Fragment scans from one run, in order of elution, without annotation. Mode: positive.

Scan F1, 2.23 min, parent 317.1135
59.065 → 1
147.083 → 1
254.246 → 2
256.965 → 3
258.276 → 1
259.280 → 4
281.263 → 1
300.259 → 1
300.270 → 3
317.115 → 100

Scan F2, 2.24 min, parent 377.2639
99.094 → 1
135.082 → 1
195.124 → 1
217.053 → 1
256.962 → 7
261.045 → 2
295.171 → 1
295.195 → 27
304.902 → 2
317.182 → 6
336.219 → 3
336.235 → 1
360.335 → 1
377.268 → 100

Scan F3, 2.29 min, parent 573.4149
59.066 → 1
217.051 → 3
256.963 → 1
261.037 → 4
295.160 → 1
301.202 → 1
317.184 → 3
368.327 → 1
411.182 → 1
425.335 → 1
453.183 → 29
453.220 → 1
455.146 → 1
471.177 → 1
513.144 → 2
513.206 → 5
513.225 → 1
513.255 → 1
514.298 → 5
528.331 → 2
556.431 → 2
573.417 → 100

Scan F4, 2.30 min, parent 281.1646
84.079 → 2
121.030 → 3
122.032 → 5
123.033 → 4
149.022 → 59
150.026 → 76
151.028 → 100
205.085 → 4
206.088 → 9
207.092 → 15
263.223 → 2
264.242 → 2
281.165 → 30

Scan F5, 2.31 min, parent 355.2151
199.059 → 3
295.194 → 100
296.194 → 5
355.213 → 21

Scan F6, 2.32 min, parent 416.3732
59.063 → 5
88.113 → 1
283.261 → 3
295.195 → 7
296.197 → 15
297.280 → 54
307.255 → 1
314.215 → 1
339.227 → 2
356.189 → 1
356.224 → 4
381.313 → 3
381.346 → 2
399.244 → 3
399.326 → 10
416.373 → 100

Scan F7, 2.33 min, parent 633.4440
242.285 → 50
243.276 → 16
243.293 → 17
261.046 → 13
282.324 → 17
377.121 → 10
377.131 → 15
513.103 → 6
573.275 → 10
573.348 → 31
573.384 → 48
573.419 → 100
631.416 → 3

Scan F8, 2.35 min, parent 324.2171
84.084 → 1
97.064 → 1
98.058 → 1
115.080 → 3
131.068 → 2
149.025 → 45
149.093 → 1
205.088 → 21
223.116 → 2
279.097 → 12
279.158 → 34
289.168 → 18
289.252 → 1
290.246 → 2
306.278 → 1
307.164 → 10
307.265 → 7
324.220 → 100

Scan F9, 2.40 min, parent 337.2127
59.063 → 100
279.107 → 2
280.292 → 2
337.218 → 93

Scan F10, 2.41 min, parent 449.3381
59.061 → 100
126.054 → 17
217.149 → 8
260.147 → 4
324.330 → 19
346.312 → 41
386.344 → 5
389.225 → 51
391.364 → 31
393.253 → 5
414.351 → 21

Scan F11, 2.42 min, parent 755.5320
85.106 → 1
451.367 → 2
637.440 → 2
697.493 → 4
755.534 → 100

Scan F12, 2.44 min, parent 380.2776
60.083 → 3
81.019 → 3
102.127 → 97
136.078 → 3
149.024 → 6
192.136 → 3
193.142 → 14
221.167 → 2
222.145 → 11
233.090 → 3
238.143 → 4
250.084 → 4
250.177 → 4
251.047 → 14
251.082 → 3
258.195 → 3
266.181 → 4
279.092 → 3
279.163 → 4
321.211 → 64
334.274 → 5
339.182 → 10
339.226 → 3
345.182 → 4
362.334 → 3
363.224 → 3
363.314 → 5
380.273 → 100

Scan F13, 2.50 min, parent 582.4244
184.068 → 8
256.257 → 3
270.276 → 8
300.288 → 18
301.145 → 13
303.151 → 6
506.357 → 5
520.273 → 11
522.256 → 5
522.286 → 11
524.333 → 4
524.371 → 100
526.214 → 3
547.458 → 4
565.320 → 4
582.433 → 39

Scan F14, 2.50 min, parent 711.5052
89.062 → 1
133.084 → 2
177.104 → 1
221.138 → 2
265.172 → 2
357.338 → 3
369.235 → 2
371.224 → 3
429.248 → 3
526.418 → 4
651.483 → 7
651.502 → 4
694.315 → 4
702.961 → 1
702.992 → 4
711.501 → 100

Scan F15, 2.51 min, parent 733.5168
59.068 → 1
89.057 → 2
97.078 → 2
133.088 → 5
135.086 → 1
191.138 → 2
376.312 → 6
400.236 → 1
613.338 → 3
673.385 → 8
673.442 → 4
674.400 → 1
675.451 → 2
698.406 → 1
716.431 → 4
725.004 → 10
733.516 → 100

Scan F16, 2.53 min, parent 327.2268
62.065 → 1
77.042 → 1
98.985 → 4
152.058 → 4
153.068 → 1
168.069 → 1
174.991 → 6
194.194 → 1
215.024 → 4
215.051 → 1
226.141 → 1
228.088 → 3
233.036 → 4
250.998 → 3
251.011 → 2
251.032 → 1
282.280 → 6
286.171 → 1
292.292 → 1
309.290 → 3
309.331 → 1
310.297 → 3
327.226 → 100

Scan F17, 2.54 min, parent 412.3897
59.062 → 25
59.084 → 1
175.112 → 1
327.230 → 1
353.351 → 1
371.230 → 15
376.313 → 4
377.304 → 2
377.352 → 1
394.366 → 2
394.379 → 1
394.425 → 1
395.252 → 1
395.390 → 1
412.389 → 100

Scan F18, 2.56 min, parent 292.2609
58.068 → 24
105.072 → 8
107.051 → 16
107.071 → 16
118.090 → 25
148.075 → 28
180.112 → 42
191.121 → 43
208.193 → 45
209.046 → 34
257.097 → 100
257.146 → 38
257.192 → 13
274.217 → 39
275.152 → 52

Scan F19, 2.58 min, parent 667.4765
89.061 → 3
122.060 → 1
133.088 → 2
161.112 → 1
177.106 → 2
177.116 → 1
221.147 → 2
313.315 → 2
319.767 → 2
337.282 → 1
337.293 → 2
344.320 → 4
347.295 → 2
389.292 → 2
554.249 → 1
555.246 → 1
607.206 → 1
650.257 → 2
650.471 → 3
658.969 → 11
659.464 → 1
667.472 → 100

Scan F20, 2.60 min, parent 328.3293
59.062 → 36
81.069 → 3
83.087 → 3
109.100 → 2
135.113 → 3
153.073 → 2
216.037 → 4
270.283 → 9
275.269 → 5
280.299 → 5
280.316 → 3
281.256 → 3
292.301 → 7
293.243 → 3
293.277 → 8
310.312 → 100
310.362 → 2
311.141 → 2
311.178 → 2
311.217 → 9
311.269 → 8
311.295 → 22
328.330 → 80

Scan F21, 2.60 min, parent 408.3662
59.064 → 3
89.061 → 15
113.131 → 2
121.035 → 2
130.162 → 4
133.086 → 22
136.074 → 3
149.021 → 40
167.033 → 22
177.113 → 13
195.121 → 100
244.179 → 6
250.174 → 6
251.053 → 33
279.170 → 13
348.206 → 4
391.284 → 21
391.310 → 12
391.341 → 80
391.362 → 35

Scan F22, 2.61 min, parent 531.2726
59.061 → 1
91.058 → 3
119.087 → 29
133.062 → 3
235.147 → 1
237.159 → 1
263.126 → 5
263.138 → 1
277.112 → 1
307.125 → 2
397.211 → 4
411.183 → 4
471.258 → 2
488.285 → 3
531.278 → 100

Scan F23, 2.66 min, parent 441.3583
59.063 → 18
88.113 → 55
123.117 → 4
149.058 → 2
180.983 → 3
219.178 → 3
287.133 → 3
320.193 → 2
321.213 → 58
354.355 → 7
355.273 → 7
381.122 → 5
381.168 → 3
381.236 → 24
381.256 → 9
383.307 → 100
383.340 → 2
383.378 → 3
406.376 → 11
424.400 → 4
439.847 → 3
441.357 → 82

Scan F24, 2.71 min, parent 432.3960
119.082 → 1
119.091 → 1
135.077 → 1
154.121 → 2
221.138 → 1
301.146 → 1
311.289 → 6
311.304 → 3
312.297 → 19
313.301 → 43
313.333 → 2
372.221 → 1
391.220 → 3
397.303 → 2
415.198 → 2
415.222 → 5
415.269 → 3
432.397 → 100

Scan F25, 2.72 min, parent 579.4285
301.140 → 100
301.325 → 3
570.911 → 6
579.424 → 27

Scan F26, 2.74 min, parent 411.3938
59.063 → 37
132.138 → 7
309.202 → 4
310.214 → 16
375.309 → 3
393.363 → 8
394.339 → 8
411.399 → 100

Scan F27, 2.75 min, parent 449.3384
59.063 → 30
88.115 → 3
102.126 → 1
238.942 → 1
315.276 → 2
347.231 → 1
348.217 → 3
367.254 → 2
389.244 → 2
431.323 → 2
431.372 → 3
449.340 → 100

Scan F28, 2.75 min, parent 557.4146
57.073 → 1
71.085 → 1
89.058 → 4
133.085 → 6
155.106 → 1
177.111 → 3
199.127 → 2
221.135 → 3
239.145 → 1
243.144 → 1
265.156 → 1
279.093 → 2
279.133 → 2
341.773 → 1
353.213 → 1
357.348 → 1
363.793 → 1
428.253 → 3
431.200 → 2
436.769 → 3
436.784 → 1
497.332 → 1
513.202 → 1
513.216 → 1
540.396 → 2
548.901 → 19
549.387 → 1
557.414 → 100

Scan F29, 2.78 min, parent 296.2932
121.028 → 3
149.023 → 100
205.086 → 17
279.159 → 19
296.296 → 14

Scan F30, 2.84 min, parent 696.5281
59.062 → 1
133.087 → 1
191.140 → 1
256.303 → 1
309.278 → 28
353.317 → 1
441.365 → 1
511.400 → 1
511.438 → 1
581.538 → 4
635.200 → 1
635.227 → 1
636.266 → 1
636.343 → 2
664.449 → 3
679.318 → 1
679.349 → 1
679.499 → 11
696.527 → 100

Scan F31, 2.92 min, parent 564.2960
161.960 → 7
256.302 → 12
257.303 → 8
309.283 → 5
443.223 → 51
461.243 → 2
503.188 → 4
504.278 → 100
526.253 → 6
529.379 → 2
547.346 → 2
564.294 → 64

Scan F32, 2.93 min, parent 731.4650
135.082 → 1
165.089 → 2
177.113 → 2
191.136 → 2
247.207 → 3
256.297 → 3
257.297 → 3
289.256 → 4
291.231 → 2
480.799 → 2
602.279 → 11
602.313 → 4
658.358 → 2
671.268 → 3
714.426 → 7
722.754 → 2
722.961 → 71
731.466 → 100

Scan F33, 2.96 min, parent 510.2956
86.094 → 2
88.112 → 2
89.062 → 5
104.108 → 9
133.085 → 5
167.981 → 2
177.109 → 1
184.074 → 28
256.305 → 16
283.184 → 8
449.238 → 37
449.262 → 7
492.337 → 13
492.366 → 5
493.416 → 63
510.295 → 100

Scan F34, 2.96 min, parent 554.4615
89.060 → 3
133.085 → 4
177.114 → 5
207.035 → 5
223.064 → 13
256.300 → 10
267.000 → 16
281.050 → 13
297.086 → 4
327.198 → 5
327.220 → 2
341.018 → 4
343.308 → 3
355.073 → 47
371.102 → 74
445.120 → 6
537.148 → 5
537.173 → 2
537.433 → 38
554.463 → 100

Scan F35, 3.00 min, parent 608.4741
133.082 → 2
177.113 → 2
256.301 → 9
296.335 → 3
301.143 → 5
309.279 → 74
313.147 → 4
330.273 → 3
591.413 → 3
591.454 → 25
608.471 → 100

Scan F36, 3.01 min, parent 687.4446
247.198 → 8
250.169 → 3
279.160 → 3
280.156 → 3
289.254 → 2
291.232 → 5
296.323 → 3
296.335 → 6
297.333 → 3
392.296 → 3
408.317 → 6
409.312 → 11
431.091 → 3
615.875 → 13
676.752 → 5
678.930 → 100
679.448 → 3
687.442 → 92

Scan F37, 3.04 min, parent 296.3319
121.028 → 4
149.023 → 100
205.086 → 16
279.159 → 18
296.331 → 45

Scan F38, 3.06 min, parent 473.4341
59.062 → 7
88.075 → 2
88.113 → 66
195.061 → 2
237.106 → 1
411.042 → 2
413.254 → 4
413.274 → 3
414.287 → 2
438.213 → 2
455.323 → 1
456.327 → 1
473.431 → 100

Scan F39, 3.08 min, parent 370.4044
55.062 → 1
59.062 → 1
83.086 → 2
88.113 → 6
109.101 → 1
227.123 → 3
270.319 → 5
282.317 → 4
311.293 → 7
311.314 → 2
335.300 → 3
335.329 → 2
352.389 → 40
353.143 → 2
353.267 → 2
353.301 → 2
353.346 → 15
370.405 → 100

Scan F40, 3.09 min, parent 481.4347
59.063 → 19
164.115 → 2
167.992 → 17
228.968 → 10
309.210 → 10
421.240 → 3
463.273 → 23
464.349 → 15
464.377 → 9
481.438 → 100

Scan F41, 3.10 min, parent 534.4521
256.300 → 100
534.450 → 13

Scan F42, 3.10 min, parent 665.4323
71.082 → 3
121.067 → 3
165.092 → 2
247.210 → 4
256.307 → 4
257.311 → 5
291.224 → 2
301.111 → 3
303.141 → 2
320.938 → 2
386.253 → 5
387.233 → 2
387.339 → 2
527.230 → 3
550.473 → 4
571.271 → 4
605.214 → 6
615.265 → 4
656.918 → 78
665.438 → 100

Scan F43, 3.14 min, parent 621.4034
121.068 → 2
235.137 → 2
247.193 → 2
256.296 → 6
257.079 → 2
257.305 → 7
291.233 → 5
335.262 → 3
335.276 → 2
342.382 → 10
343.164 → 4
343.367 → 7
343.383 → 8
352.310 → 2
366.336 → 2
367.290 → 5
541.309 → 3
561.180 → 4
561.254 → 2
561.361 → 3
586.389 → 6
603.362 → 2
604.357 → 2
612.893 → 73
621.406 → 100

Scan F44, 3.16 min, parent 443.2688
309.208 → 90
323.227 → 19
324.234 → 2
327.216 → 2
383.243 → 18
443.267 → 100

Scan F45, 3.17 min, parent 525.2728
180.981 → 5
256.301 → 2
321.188 → 2
391.216 → 20
405.233 → 18
465.250 → 100
465.329 → 2
490.424 → 8
525.276 → 37

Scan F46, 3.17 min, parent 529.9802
58.068 → 1
140.142 → 9
417.297 → 1
473.918 → 20
473.947 → 2
494.238 → 5
529.982 → 100

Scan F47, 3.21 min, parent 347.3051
57.071 → 7
58.080 → 8
69.070 → 4
71.085 → 14
72.089 → 5
81.071 → 4
86.102 → 9
98.985 → 14
99.113 → 3
111.109 → 6
123.114 → 5
174.136 → 7
176.982 → 7
253.252 → 18
254.261 → 17
255.262 → 27
255.276 → 7
306.279 → 28
327.293 → 11
329.289 → 63
329.302 → 98
330.018 → 5
347.302 → 100

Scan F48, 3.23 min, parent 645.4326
301.076 → 4
301.141 → 100
367.283 → 15
547.360 → 2
585.400 → 4
645.433 → 20

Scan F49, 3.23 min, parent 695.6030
350.307 → 3
351.308 → 100
580.538 → 12
695.599 → 39

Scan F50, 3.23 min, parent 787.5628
309.211 → 23
383.248 → 8
401.256 → 4
443.270 → 90
635.490 → 6
653.471 → 2
653.512 → 8
667.520 → 3
727.545 → 33
787.562 → 100

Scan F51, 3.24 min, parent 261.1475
56.965 → 10
98.976 → 100
99.979 → 46
132.084 → 10
133.087 → 15
140.000 → 8
141.007 → 21
147.100 → 48
147.110 → 16
148.107 → 22
159.037 → 22
159.997 → 76
160.038 → 17
163.104 → 17
173.127 → 12
200.053 → 6
201.063 → 13
226.187 → 27

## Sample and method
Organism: Mus musculus
Sample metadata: material: sciatic nerve; time: 24 weeks of age; strain: C57BL/6; treatment: high-fat diet, diet reversed to control
Study: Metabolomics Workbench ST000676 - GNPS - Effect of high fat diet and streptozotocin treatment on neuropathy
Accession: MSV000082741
